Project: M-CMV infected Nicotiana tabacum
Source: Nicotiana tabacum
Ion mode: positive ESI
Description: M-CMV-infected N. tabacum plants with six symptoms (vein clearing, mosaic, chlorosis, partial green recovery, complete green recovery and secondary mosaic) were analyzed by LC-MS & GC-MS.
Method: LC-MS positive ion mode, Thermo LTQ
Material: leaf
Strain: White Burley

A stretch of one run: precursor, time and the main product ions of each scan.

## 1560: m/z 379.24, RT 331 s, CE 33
mz = np.array([250.10, 362.04, 361.41])
intensity = np.array([100, 86, 21])

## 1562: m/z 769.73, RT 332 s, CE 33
mz = np.array([491.49, 519.45, 492.47, 520.61])
intensity = np.array([100, 41, 20, 10])

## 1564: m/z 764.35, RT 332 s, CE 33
mz = np.array([585.56, 567.67, 335.43, 729.54, 493.56, 307.47])
intensity = np.array([100, 18, 5, 5, 4, 3])

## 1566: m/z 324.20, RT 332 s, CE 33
mz = np.array([306.35, 277.27, 305.36, 290.97, 308.58, 310.07, 292.05, 99.92, 307.36, 288.35, 287.44, 278.40, 280.39, 221.20, 235.20, 304.39, 113.01, 276.65])
intensity = np.array([100, 77, 71, 36, 22, 18, 15, 15, 15, 14, 13, 12, 10, 9, 8, 7, 7, 7])

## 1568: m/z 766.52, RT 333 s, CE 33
mz = np.array([585.65, 586.64, 567.56, 568.65, 729.48, 730.61, 335.42, 307.19])
intensity = np.array([100, 61, 16, 10, 5, 5, 4, 4])

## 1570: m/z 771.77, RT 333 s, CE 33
mz = np.array([491.41, 492.45, 519.51, 520.55, 493.42, 521.52])
intensity = np.array([100, 54, 38, 22, 9, 4])

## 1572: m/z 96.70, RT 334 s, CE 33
mz = np.array([95.87, 97.05])
intensity = np.array([100, 19])

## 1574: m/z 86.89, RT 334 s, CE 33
mz = np.array([86.87, 86.06])
intensity = np.array([100, 9])

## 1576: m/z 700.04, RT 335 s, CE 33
mz = np.array([429.37, 667.54, 370.49, 357.30, 369.56, 664.73, 668.63, 681.53, 646.69, 682.64, 368.71, 639.25, 680.75, 430.47, 295.15, 666.50, 495.57, 492.63])
intensity = np.array([100, 65, 60, 55, 53, 43, 30, 24, 15, 12, 11, 10, 10, 10, 9, 9, 9, 8])

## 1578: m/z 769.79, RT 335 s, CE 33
mz = np.array([491.45, 519.46, 492.43, 520.47])
intensity = np.array([100, 44, 18, 10])

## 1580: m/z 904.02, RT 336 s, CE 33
mz = np.array([842.61, 629.60, 843.65, 885.79, 817.79, 867.85, 605.61, 603.64, 884.93, 681.67, 625.68, 575.54, 844.76, 630.72, 627.58, 886.85, 604.68, 868.93])
intensity = np.array([100, 90, 78, 45, 43, 43, 39, 36, 35, 32, 31, 30, 29, 28, 26, 25, 24, 23])

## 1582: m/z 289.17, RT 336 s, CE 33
mz = np.array([271.28, 231.10, 245.31, 215.24, 135.00, 161.21, 133.13, 179.15, 123.10, 201.13, 205.15, 229.15])
intensity = np.array([100, 29, 11, 7, 7, 6, 5, 4, 4, 4, 3, 3])

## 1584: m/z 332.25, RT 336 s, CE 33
mz = np.array([313.35, 315.42, 314.46, 299.25, 277.26, 301.39, 262.93, 300.17, 268.98, 317.46, 203.21, 318.24, 305.29, 264.49, 287.21, 175.11, 288.38, 149.14])
intensity = np.array([100, 63, 55, 27, 27, 25, 21, 16, 15, 12, 12, 11, 10, 10, 9, 9, 9, 9])

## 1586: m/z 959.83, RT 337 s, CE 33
mz = np.array([681.53, 682.55, 519.50, 797.81])
intensity = np.array([100, 28, 8, 5])

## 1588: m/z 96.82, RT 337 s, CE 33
mz = np.array([95.91, 96.98])
intensity = np.array([100, 20])

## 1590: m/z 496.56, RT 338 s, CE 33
mz = np.array([478.51, 184.06, 479.58])
intensity = np.array([100, 34, 14])

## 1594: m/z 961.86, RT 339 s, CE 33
mz = np.array([681.51, 682.53, 683.55, 519.36, 798.79, 797.77])
intensity = np.array([100, 64, 15, 5, 5, 5])

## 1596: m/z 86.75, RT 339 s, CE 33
mz = np.array([86.90, 85.90])
intensity = np.array([100, 6])

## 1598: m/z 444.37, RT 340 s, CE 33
mz = np.array([261.33, 427.47, 425.45, 429.01, 409.49, 386.45, 385.49, 256.21, 403.67, 426.39, 371.66, 430.65, 309.09, 399.69, 353.21, 327.60, 318.80, 370.53])
intensity = np.array([100, 64, 44, 34, 25, 25, 24, 20, 18, 15, 14, 14, 13, 13, 12, 11, 11, 11])

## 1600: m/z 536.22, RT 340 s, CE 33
mz = np.array([518.96, 281.20, 503.03, 298.82, 518.34, 415.20])
intensity = np.array([100, 99, 82, 37, 9, 4])

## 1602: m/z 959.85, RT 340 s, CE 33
mz = np.array([681.51, 682.53, 519.39, 797.71])
intensity = np.array([100, 29, 7, 5])

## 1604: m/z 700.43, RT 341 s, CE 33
mz = np.array([683.56, 429.29, 491.45, 333.42, 669.69, 369.30, 357.37, 682.73, 370.43, 681.44, 646.73, 451.57, 664.61, 430.33, 564.57, 368.33, 668.96, 296.40])
intensity = np.array([100, 47, 34, 31, 25, 22, 19, 19, 17, 15, 9, 9, 8, 7, 5, 4, 4, 3])

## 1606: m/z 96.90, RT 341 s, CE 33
mz = np.array([95.86, 96.98])
intensity = np.array([100, 26])

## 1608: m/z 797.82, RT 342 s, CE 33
mz = np.array([463.37, 519.46, 445.51, 464.43, 520.48, 459.38, 523.58, 779.73, 551.66, 375.58, 518.78, 741.72, 689.90, 446.57])
intensity = np.array([100, 46, 16, 15, 11, 10, 10, 6, 6, 5, 4, 4, 4, 3])

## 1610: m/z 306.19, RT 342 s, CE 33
mz = np.array([289.28, 233.15, 271.34, 215.21, 179.12, 288.06, 231.33, 205.12, 123.11, 287.15, 259.30, 229.20, 159.11, 201.34, 261.15])
intensity = np.array([100, 42, 40, 33, 11, 9, 9, 8, 7, 6, 4, 4, 3, 3, 3])

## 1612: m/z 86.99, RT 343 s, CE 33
mz = np.array([86.88, 86.10])
intensity = np.array([100, 9])

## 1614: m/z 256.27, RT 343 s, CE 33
mz = np.array([87.87, 102.04, 115.90, 186.20, 130.06, 200.11, 158.14, 172.27, 144.09, 96.93, 214.20, 99.96, 82.79, 237.16, 228.43, 94.93, 120.95, 106.86])
intensity = np.array([100, 97, 49, 23, 23, 19, 18, 18, 15, 10, 10, 9, 7, 6, 6, 6, 6, 5])

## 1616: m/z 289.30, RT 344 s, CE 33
mz = np.array([271.30, 233.21, 215.21, 179.06, 231.25, 205.25, 261.32, 111.08, 118.91, 94.97, 201.21, 149.09, 163.18, 203.18, 133.15, 161.03, 187.14, 229.29])
intensity = np.array([100, 22, 17, 10, 10, 9, 8, 6, 6, 6, 6, 5, 5, 5, 5, 5, 5, 5])

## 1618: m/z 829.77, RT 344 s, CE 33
mz = np.array([551.46, 519.58, 552.52, 520.53, 731.57, 333.38, 771.64, 453.48, 549.75, 493.43, 810.72])
intensity = np.array([100, 78, 25, 23, 7, 7, 6, 5, 4, 3, 3])

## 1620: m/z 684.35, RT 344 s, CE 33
mz = np.array([429.03, 341.02, 355.27, 358.87, 325.26, 430.05, 358.17, 267.10, 268.90, 342.11])
intensity = np.array([100, 49, 22, 15, 9, 7, 5, 4, 3, 3])
